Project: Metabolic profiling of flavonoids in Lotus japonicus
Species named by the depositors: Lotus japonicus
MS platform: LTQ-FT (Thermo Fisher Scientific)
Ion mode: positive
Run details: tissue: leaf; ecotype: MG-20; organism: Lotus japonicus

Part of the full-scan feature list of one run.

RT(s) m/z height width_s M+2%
2312 1160.9413 8.3e3 14 -
2312 1016.0766 8.3e3 24 -
2312 903.5137 7.5e3 10 -
2312 536.2337 6.6e3 8 -
2314 1290.4432 1.1e4 9 -
2314 1161.0848 9.7e3 14 -
2316 633.2386 1.5e4 9 -
2316 753.0606 9.2e3 7 -
2316 650.2651 7.6e3 8 -
2316 903.6260 7.0e3 21 -
2317 308.0005 1.8e4 10 -
2317 1021.3533 1.6e4 9 -
2317 457.2067 8.5e3 8 -
2317 311.9945 6.4e3 21 -
2317 1354.2674 6.3e3 10 -
2317 379.0384 6.2e3 14 -
2318 235.1803 2.6e4 25 -
2318 655.2205 1.1e4 9 -
2318 1016.3266 8.8e3 15 -
2318 903.0690 7.1e3 6 -
2319 309.9976 1.7e4 12 -
2319 847.6938 1.2e4 14 -
2319 1161.3725 7.9e3 22 -
2319 405.2076 7.9e3 17 -
2319 697.2486 7.8e3 11 -
2322 1160.9436 6.7e3 4 -
2323 968.3629 1.7e4 18 -
2323 1128.9198 1.2e4 15 -
2323 903.4026 1.2e4 9 -
2323 752.9494 8.8e3 10 -
2323 967.5037 7.5e3 9 -
2323 1128.7520 6.6e3 21 -
2324 967.6466 1.5e4 15 -
2324 906.2629 1.3e4 9 -
2324 846.6913 9.6e3 24 -
2324 271.1846 6.6e3 8 -
2325 847.5689 2.1e4 14 -
2325 657.2363 1.8e4 8 -
2325 459.2223 1.5e4 9 -
2325 847.0426 8.6e3 14 -
2325 405.4588 6.7e3 53 -
2326 968.2195 2.3e4 22 -
2326 1129.0876 1.4e4 14 -
2326 503.1182 1.1e4 8 -
2326 1129.4207 1.0e4 17 -
2326 652.2808 1.0e4 10 -
2327 968.6488 8.4e3 4 -
2328 968.5065 1.3e4 15 -
2329 249.2058 2.2e4 13 -
2329 705.2455 8.8e3 7 -
2329 377.0413 7.2e3 5 -
2329 850.2754 6.4e3 10 -
2330 308.0004 1.8e4 8 -
2330 1290.4429 1.4e4 18 -
2330 334.1505 1.1e4 8 -
2330 1295.3976 9.1e3 19 44
2330 222.4343 8.0e3 4 -
2331 729.2103 1.8e4 8 -
2331 721.2164 1.7e4 7 -
2331 333.6459 1.5e4 9 -
2331 493.1549 9.0e3 7 -
2331 344.6419 6.4e3 10 -
2332 633.1840 9.8e3 7 -
2332 344.6400 9.1e3 9 -
2332 731.2070 8.9e3 9 -
2332 1075.3430 7.3e3 15 -
2332 222.4343 7.0e3 9 -
2332 539.1758 8.5e3 9 -
2332 312.1136 7.8e3 5 -
2332 510.2233 7.1e3 11 -
2333 599.0706 2.6e4 15 -
2333 578.1504 1.4e4 12 -
2333 645.1579 7.7e3 10 -
2335 589.1793 1.7e4 10 -
2335 384.0055 1.5e4 20 -
2335 605.0878 1.3e4 16 -
2335 743.1656 1.3e4 5 -
2335 822.3174 1.1e4 10 -
2335 294.5962 1.0e4 9 -
2335 536.2222 8.6e3 4 -
2335 312.1159 8.1e3 10 -
2335 386.0024 7.3e3 21 -
2335 863.1496 6.7e3 12 -
2335 580.5869 6.3e3 10 -
2335 895.1000 2.4e4 12 -
2335 623.0373 1.5e4 10 51
2335 885.1452 1.4e4 14 -
2335 787.2797 7.1e3 8 -
2335 314.5922 6.8e3 7 -
2335 585.0821 6.4e3 12 -
2336 624.2149 1.8e4 9 -
2336 1159.1852 1.5e4 12 -
2336 312.1146 1.0e4 8 -
2336 827.2727 1.0e4 8 -
2337 309.9975 2.0e4 31 -
2337 581.1004 1.7e4 12 -
2337 1054.4322 1.6e4 8 -
2337 894.0920 1.3e4 12 -
2337 580.0854 1.0e4 11 -
2337 1147.3832 9.6e3 5 -
2337 843.2288 8.1e3 8 -
2337 583.1838 6.3e3 10 -
2337 538.1804 6.2e3 6 -
2338 559.1388 2.7e4 11 -
2338 699.1679 2.0e4 8 -
2338 259.6040 1.2e4 12 -
2338 259.6034 1.1e4 10 -
2338 1059.3879 1.1e4 8 -
2338 865.1731 1.1e4 10 -
2338 268.1169 1.0e4 14 -
2338 1103.7010 9.8e3 69 -
2338 270.5945 8.3e3 9 -
2338 678.2093 6.6e3 8 -
2338 823.2228 6.3e3 5 -
2339 541.1787 1.6e4 13 -
2339 343.1749 1.5e4 6 -
2339 1117.2709 9.8e3 9 -
2339 1069.5142 7.7e3 11 -
2339 557.1630 7.6e3 13 -
2340 837.2119 2.2e4 12 -
2340 1055.4354 8.8e3 8 -
2340 1493.4046 6.8e3 6 -
2341 536.2235 2.0e4 13 -
2341 308.0005 1.9e4 15 -
2341 926.2739 1.3e4 13 -
2341 1369.1276 9.0e3 10 -
2342 501.1964 2.6e4 15 -
2342 1217.4109 2.4e4 9 -
2342 249.2058 2.1e4 13 -
2342 573.1265 7.2e3 10 -
2343 271.1878 2.6e4 11 -
2343 1493.0453 1.5e4 8 -
2343 1368.9585 1.3e4 5 -
2343 343.1751 1.1e4 15 -
2343 419.1099 8.0e3 11 -
2343 304.6421 7.6e3 21 -
2343 270.5953 7.2e3 10 -
2343 378.0299 6.5e3 34 -
2344 1263.5793 1.0e4 13 -
2344 1493.4988 1.0e4 4 -
2344 927.2761 9.8e3 11 -
2344 1239.3932 8.1e3 7 -
2345 875.2570 1.2e4 9 -
2346 1368.7094 1.7e4 6 -
2346 1492.9513 1.3e4 8 -
2346 1368.5407 1.2e4 16 -
2346 1368.4566 8.0e3 8 -
2346 433.1126 7.2e3 9 -
2346 581.1203 7.2e3 14 -
2347 1493.1374 1.5e4 13 -
2347 1493.3182 1.5e4 8 -
2347 1493.2270 1.4e4 13 -
2347 373.2220 1.0e4 10 -
2348 1368.8738 1.4e4 10 -
2348 1493.6818 1.2e4 11 -
2348 405.2102 8.7e3 8 -
2348 1492.8626 8.2e3 13 -
2349 495.1835 2.4e4 12 -
2349 235.1803 2.3e4 30 -
2349 1368.7932 1.3e4 16 -
2349 1045.4127 1.2e4 12 -
2349 778.6099 8.7e3 19 -
2349 1173.3912 7.8e3 8 -
2349 405.4592 6.5e3 25 -
2350 473.2016 2.3e4 9 -
2350 1493.4097 9.5e3 6 -
2350 395.2039 9.3e3 13 -
2350 536.2634 8.8e3 9 -
2351 1369.2090 9.4e3 7 -
2351 1263.4242 8.1e3 13 -
2351 1368.3750 7.8e3 11 -
2351 1263.3469 7.7e3 6 -
2351 609.2177 7.3e3 11 -
2352 652.2807 8.7e3 10 -
2352 1492.7670 8.1e3 13 -
2353 949.2264 1.3e4 6 -
2353 1368.6258 1.1e4 17 -
2353 843.8701 9.0e3 10 -
2353 865.4554 8.2e3 6 -
2353 1263.6555 7.5e3 23 -
2355 249.2059 2.1e4 9 -
2355 304.6407 1.1e4 131 -
2355 949.2902 1.0e4 7 -
2355 865.0100 8.2e3 14 -
2355 455.1523 6.5e3 11 -
2355 665.2815 6.2e3 11 -
2356 609.2672 1.9e4 412 -
2356 376.0113 1.2e4 18 -
2356 1007.3378 6.9e3 10 -
2356 973.0107 6.6e3 15 -
2356 893.6860 6.4e3 24 -
2356 378.0300 6.2e3 20 -
2357 298.0917 1.3e4 4 -
2357 493.1548 7.6e3 8 -
2357 929.3649 7.1e3 7 -
2358 308.0004 2.0e4 19 -
2358 778.5107 1.2e4 4 -
2358 1012.5103 1.1e4 7 -
2358 1084.9018 9.6e3 6 -
2358 779.1110 9.4e3 8 -
